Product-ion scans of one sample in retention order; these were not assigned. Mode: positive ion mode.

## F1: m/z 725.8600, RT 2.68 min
90.977 553
158.964 437
204.956 144
226.951 999
242.925 49
272.944 705
273.945 98
318.938 44
340.933 75
362.924 106
408.918 44

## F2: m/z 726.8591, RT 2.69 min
90.977 552
158.964 459
204.957 110
226.951 999
272.944 670
273.946 124
274.942 63
340.930 60
362.925 99
408.920 76
430.915 64

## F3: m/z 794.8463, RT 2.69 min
90.977 476
158.964 408
204.957 88
226.951 999
242.926 34
272.944 603
273.946 96
274.942 91
340.931 93
362.924 113
408.918 35
430.913 68

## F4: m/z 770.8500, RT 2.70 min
90.977 82
158.964 116
226.951 999
227.955 37
294.939 35
362.926 132

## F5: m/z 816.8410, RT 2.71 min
90.977 142
92.112 35
158.964 189
226.951 999
227.954 38
272.944 359
273.946 52
274.943 36
340.932 113
362.924 48
408.920 72

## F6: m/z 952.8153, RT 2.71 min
90.977 135
158.964 127
226.951 999
242.925 38
272.944 221
273.945 39
294.938 44
340.931 101
362.926 163
408.919 234
409.920 52
410.917 39
430.913 40

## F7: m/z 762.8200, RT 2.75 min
76.070 44
80.948 321
82.945 65
90.977 512
92.105 182
96.922 327
98.919 113
101.040 46
106.951 66
112.896 237
114.894 75
120.003 255
158.964 285
169.011 54
169.985 109
185.959 77
198.116 50
206.894 56
216.922 683
218.920 321
226.951 999
232.897 221
234.894 114
255.979 65
295.932 97
297.783 55
305.961 83
342.867 70
352.897 111
748.388 67

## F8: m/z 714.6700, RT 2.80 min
92.106 120
112.896 152
114.893 45
130.977 52
140.070 39
142.179 41
154.084 152
169.986 59
170.057 42
185.959 243
187.958 38
190.051 999
191.053 45
203.040 39
206.024 538
208.021 38
248.009 166
301.876 44
361.833 49
388.957 40

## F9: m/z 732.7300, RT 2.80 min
89.985 32
96.922 32
154.084 169
170.059 34
190.051 518
206.025 999
207.029 39
208.021 62
432.431 43

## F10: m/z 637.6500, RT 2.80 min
51.939 36
92.106 190
92.964 47
96.922 45
98.017 50
101.861 49
112.896 421
114.893 78
140.068 73
154.084 457
169.985 931
170.058 300
184.001 56
190.051 999
198.017 54
199.977 72
206.024 769
208.021 93
227.943 102
280.090 58
285.176 52
285.902 475
286.884 55
287.901 410
331.000 54
343.862 76
345.012 213
345.858 115
346.972 70

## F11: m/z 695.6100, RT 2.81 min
64.970 37
92.113 84
112.896 92
130.978 41
132.102 41
133.131 39
137.100 35
154.084 370
169.986 263
170.058 165
185.960 47
185.995 41
190.050 999
197.033 39
198.017 46
206.024 730
207.027 66
208.020 68
263.258 41
285.902 73
287.898 98
343.864 67
433.350 40

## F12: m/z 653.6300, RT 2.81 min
154.083 213
170.058 33
184.001 80
185.959 146
190.051 999
206.025 284
248.010 41

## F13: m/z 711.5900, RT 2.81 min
132.103 48
140.069 42
154.083 323
170.058 45
185.960 57
190.051 999
206.025 681
208.021 55
213.991 46
232.120 34
234.982 32
248.010 83
357.109 57
471.239 33
682.204 40
688.198 42

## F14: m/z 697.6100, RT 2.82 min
92.105 62
140.068 135
154.084 320
170.057 37
190.051 999
206.025 528
321.876 33
357.112 132
583.388 34
598.885 43

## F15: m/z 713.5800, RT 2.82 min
140.068 76
154.084 306
190.051 999
191.054 48
206.024 573
211.105 55
248.009 62
357.111 172

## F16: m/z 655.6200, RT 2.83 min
55.952 32
132.102 70
140.068 188
154.084 222
190.051 999
191.054 51
198.018 39
206.025 271
211.106 48
307.130 59
357.110 155
365.077 55
423.031 43
502.271 36
590.948 40

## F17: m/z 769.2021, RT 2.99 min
136.062 130
152.056 34
196.075 999
197.078 81
218.057 154

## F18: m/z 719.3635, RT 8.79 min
70.066 261
154.967 45
199.107 182
218.992 47
245.113 999
246.115 81
252.274 51
279.135 74
454.230 66
511.252 186
512.251 65

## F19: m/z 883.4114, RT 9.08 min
70.066 54
126.073 62
127.097 70
270.145 117
787.381 86
801.402 974
802.401 401
803.395 105
819.411 999
820.409 555
821.397 87
865.398 345
866.402 94
876.942 69
883.411 408

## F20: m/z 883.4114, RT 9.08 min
64.030 64
75.046 54
96.127 67
102.905 63
129.985 61
154.013 55
231.937 60
270.144 93
277.121 69
742.984 69
787.385 85
801.401 999
802.400 632
803.405 114
819.413 872
820.414 434
865.399 368
883.406 259

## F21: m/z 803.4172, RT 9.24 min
68.068 90
68.912 95
70.066 465
120.862 95
127.099 117
215.140 454
229.154 133
239.238 112
263.106 451
357.173 125
686.717 131
747.250 121
775.386 987
789.406 999
803.418 504

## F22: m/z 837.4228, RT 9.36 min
70.066 124
139.048 58
167.868 80
215.139 77
217.778 61
439.146 70
492.252 68
758.406 493
805.391 420
806.398 280
819.412 594
820.413 324
837.418 999

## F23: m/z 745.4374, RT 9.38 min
70.066 100
86.097 83
130.016 66
183.076 55
211.145 77
247.832 57
745.435 999

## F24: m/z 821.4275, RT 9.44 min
70.066 97
109.907 46
196.110 46
215.139 76
229.154 112
263.286 44
306.940 52
343.091 45
392.125 54
502.235 54
789.395 231
790.404 70
803.413 986
804.425 355
805.398 408
806.403 194
821.423 999

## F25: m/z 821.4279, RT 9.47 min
127.098 130
215.139 228
224.102 61
229.154 109
250.800 59
310.150 63
406.209 78
437.095 56
520.259 81
646.214 59
789.400 344
790.400 103
803.411 774
804.415 501
805.398 588
806.393 121
821.424 999

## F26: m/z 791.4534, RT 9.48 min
70.066 68
127.099 67
145.936 42
194.802 47
196.108 173
199.144 88
264.145 52
282.155 85
284.172 62
689.386 440
690.384 199
707.379 49
708.377 423
709.384 141
775.383 70
776.390 60
791.456 999

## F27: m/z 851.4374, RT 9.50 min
70.066 67
92.113 114
229.156 53
243.170 86
436.209 52
462.462 58
522.879 53
819.410 434
820.412 209
833.426 540
834.427 325
835.421 90
849.410 75
851.438 999

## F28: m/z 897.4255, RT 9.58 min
70.066 57
92.105 58
434.239 37
757.362 32
789.403 121
790.397 54
801.400 505
802.403 236
833.426 999
834.428 519
835.431 101
897.430 115

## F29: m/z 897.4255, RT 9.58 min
127.098 32
175.084 32
243.169 31
291.027 31
530.273 44
614.643 32
757.370 58
789.402 126
790.402 37
801.398 468
802.401 218
807.358 39
833.426 999
834.428 468
835.429 141
865.405 40
879.405 34
897.424 59

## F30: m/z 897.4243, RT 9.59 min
70.065 41
92.112 153
127.098 53
243.170 152
327.132 43
461.716 45
757.384 44
789.403 87
801.398 483
802.401 221
833.426 999
834.424 592
835.435 271
897.420 137

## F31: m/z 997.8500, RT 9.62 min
184.090 149
185.098 101
186.106 132
328.183 324
847.793 59
856.285 58
857.804 121
862.806 120
863.301 172
863.797 215
864.292 145
865.286 64
870.821 122
871.324 139
871.816 165
872.314 120
875.820 62
876.318 159
876.825 185
877.316 165
879.324 108
879.825 65
880.322 144
884.320 61
884.821 627
885.323 697
885.823 999
886.323 775
886.818 312
887.330 158
892.820 456
893.328 562
893.821 719
894.320 667
894.823 417
895.322 177

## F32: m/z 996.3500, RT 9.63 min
184.090 121
185.098 53
186.106 122
328.184 233
849.799 99
854.774 134
855.280 145
855.787 111
857.312 116
862.808 54
863.292 211
864.289 222
864.787 152
870.311 56
870.820 170
871.315 198
871.820 152
872.321 157
876.315 59
877.312 63
878.821 55
879.818 64
880.329 57
883.815 157
884.306 200
884.823 539
885.323 606
885.822 675
886.327 467
886.820 143
892.822 527
893.325 514
893.822 999
894.320 705
894.825 387
895.317 179

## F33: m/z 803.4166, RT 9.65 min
70.066 90
71.024 33
86.097 67
89.117 38
198.779 46
217.214 46
406.209 56
434.239 66
620.278 44
745.345 51
803.415 999

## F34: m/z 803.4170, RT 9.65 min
70.066 89
127.098 53
134.904 43
403.174 44
434.239 72
761.848 50
803.415 999

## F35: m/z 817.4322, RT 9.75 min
70.066 43
77.019 41
127.098 40
277.127 50
302.693 51
530.273 69
564.409 48
650.982 51
817.429 999

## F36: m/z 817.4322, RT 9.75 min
310.148 37
434.240 99
530.271 45
789.398 38
803.276 41
803.416 999
803.560 42
817.434 235

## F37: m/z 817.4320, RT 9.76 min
70.066 150
86.985 62
92.113 211
121.976 59
129.012 58
291.152 63
434.236 116
516.255 92
530.271 96
790.573 81
802.403 86
817.432 999

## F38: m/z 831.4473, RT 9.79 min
70.066 136
85.909 64
86.105 67
107.880 78
127.098 94
235.950 78
284.917 69
355.968 100
436.239 88
831.449 999

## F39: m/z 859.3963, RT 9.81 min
182.153 52
264.101 63
333.351 73
819.371 128
827.382 95
828.379 106
834.376 802
834.883 460
835.379 289
835.886 155
841.391 620
841.893 433
842.386 570
843.387 309
843.887 312
844.893 85
849.376 97
849.890 307
850.397 707
850.894 999
851.394 745
851.887 410
852.385 430
859.397 454

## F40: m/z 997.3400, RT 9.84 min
160.156 59
184.090 607
186.105 140
263.268 79
279.805 79
285.917 73
292.285 72
299.237 83
325.245 84
357.158 81
377.323 92
677.001 120
854.262 97
863.290 114
875.804 173
883.812 392
884.321 553
884.818 999
885.323 900
885.815 204
886.320 152
892.816 408
893.319 352
893.818 752
894.322 446
894.823 474

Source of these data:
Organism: Theonella swinhoei
Acquired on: Q Exactive
Study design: Extracts of Theonella swinhoei (white chemotype) sponges from Israel and Japan were analysed by LC-MS to study production of theonellamide peptides. Runs cover whole sponge, separated cell fractions and different extraction or acquisition settings.
Preparation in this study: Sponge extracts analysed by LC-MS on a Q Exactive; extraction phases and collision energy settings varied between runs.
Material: sponge tissue
Data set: Theonella swinhoei (white chemotype)
MassIVE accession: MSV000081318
